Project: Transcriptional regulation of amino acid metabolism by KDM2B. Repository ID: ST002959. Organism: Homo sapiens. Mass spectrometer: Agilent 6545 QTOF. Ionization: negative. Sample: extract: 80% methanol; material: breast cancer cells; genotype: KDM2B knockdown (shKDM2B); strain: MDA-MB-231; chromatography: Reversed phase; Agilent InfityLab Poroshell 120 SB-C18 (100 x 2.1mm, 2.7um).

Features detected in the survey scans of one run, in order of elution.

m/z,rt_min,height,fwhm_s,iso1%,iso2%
202.0375,3.82,4.0e4,7,-,-
712.2199,3.82,3.8e4,3,42,-
219.0269,3.83,3.1e5,5,12,11
161.0252,3.83,1.8e5,109,-,-
217.0345,3.83,1.7e5,5,-,-
144.0338,3.83,1.3e5,121,-,-
214.0711,3.83,1.2e5,4,-,-
180.0656,3.83,1.1e5,4,-,-
210.0764,3.83,9.5e4,5,13,-
329.1501,3.83,8.3e4,3,23,-
188.0212,3.83,6.1e4,5,-,-
135.0093,3.83,5.4e4,192,-,-
203.0335,3.83,5.0e4,9,-,-
216.0379,3.83,4.3e4,5,-,-
149.0057,3.83,4.0e4,8,-,-
224.0266,3.83,3.7e4,5,-,-
100.0073,3.84,1.3e5,163,-,-
261.0419,3.84,8.5e4,8,-,-
474.0720,3.84,8.4e4,5,29,-
200.0477,3.84,7.0e4,5,-,-
492.2457,3.84,6.3e4,4,23,-
593.1479,3.84,5.6e4,3,32,-
189.0179,3.84,5.1e4,2,-,-
548.1479,3.84,4.6e4,3,27,33
160.0288,3.84,4.3e4,83,-,-
235.0219,3.84,4.3e4,5,-,-
284.0007,3.84,4.0e4,5,-,-
302.1353,3.84,6.9e4,4,-,-
209.0277,3.84,6.1e4,7,-,-
234.0254,3.84,5.0e4,8,-,-
413.1038,3.84,4.3e4,5,-,-
241.0104,3.84,4.0e4,55,-,-
291.1023,3.85,1.0e5,3,10,-
244.1298,3.86,6.0e4,4,-,-
326.9102,3.87,5.1e4,8,-,-
489.1293,3.90,1.5e5,4,22,3
235.0717,3.91,2.6e5,4,13,-
258.1458,3.93,3.6e4,4,-,-
265.0825,3.94,2.8e5,4,13,-
330.1668,3.94,4.6e4,4,22,-
209.8332,3.96,5.9e4,37,-,-
207.8360,3.97,1.7e5,36,-,-
247.1118,3.99,1.6e5,4,-,-
205.8390,4.00,1.9e5,37,-,-
267.8559,4.00,5.7e4,37,-,-
220.8545,4.00,5.1e4,36,-,-
217.8647,4.00,4.5e4,37,-,-
221.8510,4.01,2.0e5,36,27,96
215.8677,4.01,7.7e4,38,-,-
265.8587,4.01,5.8e4,37,-,-
213.8884,4.01,4.2e4,36,-,-
219.0768,4.03,7.6e4,7,-,-
157.8620,4.04,4.0e4,37,-,-
277.0596,4.05,8.2e4,3,-,-
287.0882,4.06,3.1e5,3,-,-
241.0824,4.06,9.8e4,3,11,-
253.0961,4.06,4.2e4,4,-,-
259.0484,4.07,4.4e4,47,-,-
330.1676,4.10,8.8e4,4,15,-
293.1148,4.11,1.5e5,4,16,-
280.1071,4.11,8.0e4,3,-,-
179.0339,4.11,5.0e4,5,-,-
231.1349,4.11,3.9e4,2,-,-
432.1081,4.12,3.5e5,4,18,4
216.9806,4.12,9.4e4,4,-,-
374.1571,4.12,8.2e4,4,18,-
306.0762,4.12,3.8e4,6,-,-
541.1610,4.13,8.1e4,4,26,-
143.0700,4.14,2.0e5,4,-,-
187.0601,4.14,6.3e4,24,-,-
236.0925,4.14,5.9e4,9,-,-
332.0922,4.14,4.0e4,4,-,-
173.0447,4.15,3.4e5,6,-,-
259.1301,4.15,9.9e4,4,-,-
362.1009,4.16,9.3e4,7,16,-
276.1454,4.17,1.7e5,4,14,-
193.0155,4.17,8.2e4,108,-,-
188.0920,4.17,5.1e4,3,-,-
230.0124,4.18,1.3e5,3,-,-
437.1682,4.21,2.2e5,4,20,-
309.1093,4.21,6.6e4,4,14,-
258.1458,4.22,2.5e5,4,-,-
180.0324,4.22,1.0e5,4,-,-
294.0847,4.22,4.7e4,4,12,-
346.1613,4.24,5.5e4,4,19,-
245.1141,4.25,2.2e5,4,11,-
225.0876,4.25,9.3e4,4,10,-
447.2103,4.25,3.7e4,4,33,-
230.8824,4.27,4.4e4,37,-,-
312.0947,4.28,4.3e4,29,-,-
196.0344,4.28,4.2e4,163,-,-
237.1008,4.31,9.7e4,4,-,-
355.0968,4.31,8.3e4,4,19,-
249.0624,4.31,7.8e4,3,-,-
158.0810,4.31,6.6e4,2,-,-
269.1120,4.31,3.6e4,4,-,-
259.0484,4.32,4.7e4,15,-,-
702.3678,4.33,6.2e4,4,33,9
158.0134,4.34,5.2e4,42,-,-
194.0347,4.37,2.1e5,227,-,-
165.0205,4.37,1.6e5,112,-,-
187.1080,4.38,3.4e5,4,-,-
481.1079,4.38,2.0e5,4,18,8
221.0928,4.38,7.1e4,3,-,-
352.0646,4.39,9.4e4,3,11,10
236.0593,4.40,1.6e5,4,-,-
258.1458,4.40,7.3e4,4,-,-
252.0537,4.41,4.4e4,7,-,-
316.1513,4.41,3.9e4,4,-,-
432.1082,4.42,9.6e4,4,17,-
225.8454,4.42,6.4e4,17,-,-
209.0033,4.42,4.9e4,35,-,-
267.1115,4.42,4.9e4,4,-,-
318.1091,4.43,3.9e4,4,25,-
185.8742,4.44,4.9e4,36,20,71
99.0073,4.45,6.1e4,87,-,-
228.8850,4.45,5.6e4,37,-,-
229.8817,4.46,1.2e5,37,-,-
219.0268,4.46,9.2e4,24,-,-
177.8437,4.46,8.6e4,37,-,-
179.8407,4.48,7.8e4,37,-,-
491.1826,4.49,3.6e4,3,-,-
289.0581,4.50,1.1e5,211,-,-
231.0868,4.50,5.2e4,9,-,-
447.2091,4.51,5.7e4,4,-,-
295.1063,4.51,4.1e4,5,-,-
404.9405,4.52,1.3e5,5,29,97
478.2408,4.52,1.3e5,3,26,-
193.8146,4.52,1.0e5,64,-,-
331.1174,4.52,4.7e4,4,-,-
290.1052,4.52,3.6e4,4,-,-
244.0991,4.53,3.4e5,4,-,-
146.0811,4.53,3.2e5,4,-,-
332.0968,4.53,3.1e5,3,-,-
281.0991,4.53,3.1e5,4,10,-
342.9678,4.53,3.0e5,4,-,-
276.0617,4.53,2.4e5,5,12,30
382.9382,4.53,2.4e5,4,12,13
318.0282,4.53,2.1e5,4,13,-
302.1055,4.53,1.8e5,4,17,11
459.1955,4.53,1.8e5,3,16,-
344.9656,4.53,1.8e5,4,15,18
88.0388,4.53,1.4e5,4,-,-
264.1089,4.53,1.3e5,4,-,-
317.0197,4.53,1.0e5,4,-,-
348.0614,4.53,9.6e4,4,-,-
306.9916,4.53,8.8e4,4,-,-
307.9992,4.53,8.6e4,5,-,-
243.1027,4.53,8.0e4,4,-,-
445.1990,4.53,8.0e4,3,-,-
288.1067,4.53,7.4e4,4,-,-
272.0231,4.53,5.7e4,4,-,-
206.0449,4.53,5.4e4,5,-,-
364.0337,4.53,5.4e4,4,-,-
376.9499,4.53,4.7e4,5,-,-
280.0760,4.53,4.7e4,4,-,-
490.1258,4.53,4.3e4,3,-,-
301.1088,4.53,3.9e4,4,-,-
226.0883,4.53,3.7e4,4,-,-
294.1196,4.53,3.7e4,5,-,-
201.8014,4.54,1.9e5,66,-,-
344.1466,4.54,7.9e4,4,-,-
93.0063,4.54,5.2e4,2,-,-
320.1153,4.54,4.7e4,4,-,-
464.2250,4.55,7.2e4,3,23,-
198.8075,4.55,5.1e4,48,-,-
343.9761,4.55,4.9e4,5,-,-
227.1031,4.56,1.2e5,4,-,-
225.8967,4.59,4.6e4,7,-,-
360.0866,4.59,4.6e4,4,20,-
176.0361,4.60,1.7e5,3,-,-
163.0408,4.60,1.1e5,205,-,-
133.0301,4.61,1.0e5,220,-,-
205.8390,4.62,1.4e5,26,-,-
207.8360,4.62,1.3e5,20,-,-
279.0838,4.62,6.4e4,4,-,-
265.8587,4.62,4.9e4,26,-,-
177.8437,4.63,8.6e4,26,-,-
215.8677,4.63,5.5e4,26,-,-
380.1829,4.64,1.2e5,3,17,-
188.9322,4.64,5.1e4,57,-,-
229.8817,4.66,1.2e5,25,-,-
491.1827,4.67,4.9e4,4,23,-
157.8620,4.67,3.6e4,26,-,-
231.0441,4.68,1.0e5,5,18,-
228.8850,4.69,6.0e4,26,-,-
259.0483,4.69,5.3e4,16,-,-
357.0891,4.69,5.1e4,4,-,-
229.1554,4.70,4.7e4,3,13,-
303.0651,4.71,5.9e4,4,-,-
233.0963,4.72,1.9e5,4,-,-
481.1080,4.73,7.4e4,4,24,7
467.1102,4.76,9.1e4,4,21,-
179.8407,4.76,7.9e4,26,-,-
92.9265,4.76,6.9e4,47,-,-
225.8454,4.76,6.3e4,21,-,-
267.8559,4.76,5.1e4,26,-,-
220.8546,4.76,5.0e4,24,-,-
230.8825,4.76,5.0e4,25,-,-
185.8742,4.76,4.8e4,25,-,-
221.8510,4.77,2.0e5,25,26,98
209.8333,4.77,4.3e4,26,-,-
176.0372,4.79,2.1e5,4,-,-
454.6444,4.82,4.8e4,5,45,-
176.0243,4.85,1.4e5,39,-,-
258.1458,4.87,1.1e5,4,-,-
385.2569,4.87,3.6e4,4,21,-
305.0809,4.88,1.3e5,4,-,-
164.0239,4.88,4.7e4,123,-,-
236.0928,4.88,1.3e5,4,-,-
178.9995,4.91,3.8e4,12,-,-
232.0643,4.92,1.3e5,5,-,-
502.2520,4.92,9.2e4,4,25,-
154.0863,4.92,5.9e4,6,-,-
382.1009,4.92,5.3e4,4,-,-
355.0966,4.92,4.2e4,4,18,-
204.0166,4.95,1.2e5,6,-,-
249.0204,4.95,3.9e4,25,-,-
207.9305,4.96,1.1e5,12,-,-
248.0244,4.97,3.8e4,26,-,-
143.0701,4.98,1.5e5,6,-,-
187.0602,4.98,1.3e5,7,-,-
117.0542,4.99,2.6e5,4,-,-
360.1417,5.00,4.2e4,4,-,-
292.1308,5.01,2.1e5,4,15,-
365.1358,5.01,1.2e5,5,24,-
261.0418,5.03,3.0e5,6,-,-
349.0133,5.03,2.2e5,5,15,15
429.1541,5.03,1.1e5,4,25,-
231.0867,5.03,9.7e4,77,-,-
190.0178,5.03,9.0e4,7,-,-
333.0402,5.03,8.3e4,5,18,-
243.0444,5.03,7.2e4,3,-,-
235.0219,5.03,6.5e4,17,-,-
394.0101,5.03,6.3e4,4,20,-
338.9836,5.03,5.9e4,5,14,39
301.0600,5.03,5.9e4,4,-,-
189.0178,5.03,5.8e4,8,-,-
248.0413,5.03,5.6e4,4,-,-
188.0215,5.03,5.1e4,29,-,-
287.0445,5.03,4.2e4,4,-,-
507.0961,5.03,4.0e4,4,40,23
209.0276,5.05,5.2e4,3,-,-
268.0828,5.08,6.8e4,4,-,-
145.0301,5.09,3.0e5,53,-,-
225.9985,5.09,3.7e4,9,-,-
291.1023,5.10,4.5e4,4,-,-
249.0204,5.10,4.3e4,5,-,-
401.1682,5.10,4.1e4,4,18,-
293.1505,5.11,1.3e5,3,16,-
267.8559,5.11,4.6e4,34,-,-
220.8546,5.11,4.4e4,46,-,-
201.8014,5.14,1.2e5,35,-,-
170.8320,5.14,4.4e4,19,-,-
209.8332,5.14,3.5e4,33,-,-
223.8483,5.15,1.6e5,57,-,-
229.1554,5.15,1.1e5,4,11,-
205.8390,5.16,1.1e5,45,-,-
193.8146,5.16,6.1e4,35,-,-
228.8850,5.16,5.5e4,58,-,-
177.8437,5.16,8.2e4,59,-,-
230.8824,5.16,4.4e4,53,-,-
265.8587,5.17,4.5e4,50,-,-
130.0496,5.18,3.8e4,41,-,-
232.0643,5.19,9.2e4,9,-,-
305.0491,5.19,6.3e4,19,-,-
154.0863,5.19,4.7e4,15,-,-
345.1783,5.21,2.4e5,4,16,-
390.1339,5.21,6.3e4,4,16,-
381.1551,5.21,3.8e4,4,17,37
171.0111,5.21,7.4e4,4,-,-
174.0082,5.21,4.2e4,40,-,-
355.0967,5.24,5.7e4,8,-,-
190.0176,5.25,4.3e4,8,-,-
198.9357,5.26,1.5e5,294,-,-
178.9768,5.26,3.6e4,15,-,-
504.2141,5.27,9.7e4,3,20,-
158.0810,5.28,7.1e4,4,-,-
319.0961,5.29,5.1e4,4,-,-
227.1030,5.31,1.1e5,4,13,-
127.0388,5.31,3.9e4,7,-,-
99.0438,5.32,1.0e5,3,-,-
170.8320,5.32,4.8e4,12,-,-
93.0065,5.34,5.0e4,10,-,-
487.2519,5.35,4.0e4,4,27,-
188.0377,5.37,9.1e4,4,-,-
302.1354,5.37,3.6e4,7,-,-
350.8962,5.38,5.6e4,4,14,83
206.0487,5.38,4.4e4,5,-,-
422.1931,5.39,1.0e5,4,20,-
542.2614,5.41,4.5e4,4,29,-
221.8510,5.43,1.7e5,54,27,-
225.8454,5.43,5.6e4,29,-,-
170.8697,5.43,5.5e4,14,-,-
308.1348,5.43,4.2e4,3,14,-
207.9305,5.45,9.4e4,58,-,-
291.1002,5.45,8.5e4,5,-,-
179.8407,5.46,8.4e4,52,-,-
188.9322,5.46,5.7e4,30,-,-
215.8677,5.46,4.8e4,44,-,-
330.1674,5.46,1.2e5,4,14,-
411.1894,5.46,6.1e4,4,-,-
185.8742,5.46,4.2e4,51,-,-
126.8797,5.46,3.9e4,43,-,-
229.8817,5.47,1.2e5,51,-,-
320.1175,5.47,4.8e4,8,20,9
182.8957,5.49,6.4e4,48,-,-
162.8379,5.50,3.0e5,158,4,-
180.8987,5.50,2.0e5,46,-,-
192.9282,5.50,7.5e4,25,-,-
211.8733,5.50,5.7e4,51,-,-
411.1478,5.51,8.6e4,3,19,31
136.9084,5.51,8.1e4,55,-,-
172.8668,5.51,3.6e4,28,-,-
157.0496,5.53,1.6e5,8,-,-
213.8706,5.53,3.7e4,50,-,-
144.0653,5.54,9.1e4,4,-,-
388.1729,5.57,6.1e4,4,-,-
300.9037,5.58,2.0e5,4,7,71
98.0597,5.58,1.3e5,4,-,-
336.8805,5.58,5.1e4,4,-,-
338.8773,5.58,4.8e4,4,-,-
93.0064,5.58,4.7e4,6,-,-
158.0810,5.59,1.8e5,4,-,-
265.1327,5.59,9.2e4,4,13,-
178.0335,5.59,6.9e4,4,-,-
464.6873,5.60,4.7e4,4,52,-
267.0811,5.61,1.0e5,4,17,-
259.1301,5.64,2.2e5,5,-,-
296.0822,5.64,7.1e4,4,-,-
203.0338,5.64,5.2e4,12,-,-
215.0556,5.65,4.1e4,10,-,-
92.9265,5.65,5.2e4,15,-,-
235.0220,5.69,5.6e4,32,-,-
125.0595,5.69,3.6e4,21,-,-
144.0653,5.70,8.4e4,3,-,-
427.1238,5.70,3.9e4,4,56,-
500.2057,5.73,8.2e4,4,37,-
99.0073,5.75,5.4e4,264,-,-
193.0157,5.76,5.7e4,55,-,-
491.6452,5.77,7.4e4,5,14,-
419.2422,5.77,8.5e4,4,24,-
525.1658,5.77,5.0e4,4,35,-
331.1411,5.78,3.7e4,5,17,-
380.1460,5.79,4.1e4,4,23,-
144.0338,5.80,5.1e4,44,-,-
197.0425,5.81,1.4e5,5,9,-
274.9861,5.81,7.6e4,5,-,-
235.0796,5.81,6.9e4,3,-,-
187.0134,5.82,5.4e4,4,-,-
93.0065,5.82,5.0e4,16,-,-
556.1679,5.83,4.5e4,7,58,-
215.0919,5.83,4.1e4,5,-,-
225.8454,5.84,3.8e4,17,-,-
154.0863,5.86,3.9e4,6,-,-
426.1348,5.87,5.5e4,3,16,-
215.0817,5.89,1.2e5,4,-,-
131.0336,5.90,7.2e4,23,-,-
328.1512,5.91,4.3e4,5,-,-
259.1301,5.92,3.4e5,4,-,-
245.1030,5.93,1.6e5,58,13,-
127.0751,5.94,5.3e4,41,-,-
255.0874,5.94,4.7e4,15,-,-
525.1658,6.00,5.8e4,4,24,-
642.3214,6.02,1.1e5,4,28,7
452.1674,6.02,6.0e4,4,25,-
187.0601,6.02,3.7e4,21,-,-
203.0338,6.04,6.3e4,17,-,-
336.1561,6.07,1.6e5,4,16,4
164.9263,6.07,1.2e5,15,-,-
318.1092,6.09,5.0e4,4,-,-
130.0159,6.10,4.4e4,11,-,-
320.1286,6.11,7.8e4,4,-,-
248.0244,6.11,6.4e4,66,-,-
126.0005,6.11,5.4e4,4,-,-
169.9907,6.12,9.4e4,4,-,-
352.1611,6.13,3.9e4,4,20,-
293.1506,6.16,2.0e5,4,16,-
327.1346,6.17,5.8e4,4,26,-
235.0220,6.18,7.5e4,21,-,-
382.5511,6.19,2.1e5,68,-,-
252.0874,6.19,1.5e5,4,-,-
188.0216,6.19,4.7e4,75,-,-
221.8510,6.20,7.9e4,8,-,-
356.1830,6.20,6.4e4,4,18,-
145.0495,6.21,1.4e5,2,-,-
171.0652,6.21,5.3e4,79,-,-
197.0425,6.22,1.5e5,6,10,-
383.0520,6.22,6.1e4,42,36,-
187.0134,6.22,5.3e4,4,-,-
235.0798,6.23,8.5e4,3,-,-
274.9862,6.23,5.2e4,4,-,-
145.0301,6.24,1.6e5,41,-,-
411.1268,6.24,1.0e5,4,17,-
98.0233,6.25,6.6e4,349,-,-
229.0715,6.25,3.8e4,44,-,-
293.1148,6.26,1.3e5,4,17,-
201.0760,6.27,9.3e4,66,-,-
92.9265,6.27,5.1e4,30,-,-
905.4752,6.29,1.5e5,4,53,15
